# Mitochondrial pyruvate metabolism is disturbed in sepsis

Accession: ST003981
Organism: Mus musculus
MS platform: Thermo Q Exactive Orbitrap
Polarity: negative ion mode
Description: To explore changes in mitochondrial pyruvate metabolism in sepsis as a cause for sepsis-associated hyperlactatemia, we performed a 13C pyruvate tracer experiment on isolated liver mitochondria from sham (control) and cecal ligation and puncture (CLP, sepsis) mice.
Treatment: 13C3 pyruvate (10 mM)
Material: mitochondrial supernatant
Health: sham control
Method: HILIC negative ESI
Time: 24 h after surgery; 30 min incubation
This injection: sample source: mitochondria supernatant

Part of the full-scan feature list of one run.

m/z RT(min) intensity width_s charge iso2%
338.268 24.70 6.7e5 35 - -
156.099 24.70 4.7e5 9 - -
510.363 24.70 3.5e5 15 - -
367.295 24.70 3.3e5 14 - -
312.126 24.71 1.3e6 13 1 -
250.108 24.71 3.9e5 53 - -
310.164 24.71 3.3e6 29 - -
167.071 24.71 7.1e5 24 - -
234.113 24.71 5.7e5 14 - -
340.283 24.72 3.9e5 17 - -
454.280 24.72 3.0e5 12 - -
400.325 24.73 3.1e6 32 1 -
345.209 24.73 1.0e6 23 - -
341.279 24.73 3.5e5 17 - -
259.173 24.73 3.4e5 28 - -
292.154 24.74 9.3e5 50 - -
289.164 24.74 8.6e5 25 - -
166.124 24.74 5.9e5 14 - -
311.168 24.74 5.9e5 36 - -
242.175 24.75 7.0e6 24 - -
320.162 24.75 1.1e6 19 1 -
225.132 24.75 4.6e5 30 - -
228.131 24.76 1.5e6 14 - -
344.206 24.78 5.4e6 23 - -
240.123 24.78 4.0e6 24 - -
266.139 24.78 1.9e6 31 - -
456.295 24.78 4.8e5 14 - -
357.310 24.78 3.5e5 25 - -
343.258 24.79 3.9e6 17 - -
370.185 24.79 1.4e6 21 1 -
243.179 24.79 1.0e6 20 - -
306.181 24.79 7.2e5 13 - -
241.144 24.79 3.6e5 17 - -
306.170 24.79 3.1e5 13 - -
267.207 24.80 7.1e5 20 - -
285.253 24.80 6.0e5 41 - -
191.107 24.80 4.8e5 18 - -
158.107 24.80 4.6e5 22 - -
187.061 24.80 3.7e5 101 - -
271.154 24.80 3.2e5 41 - -
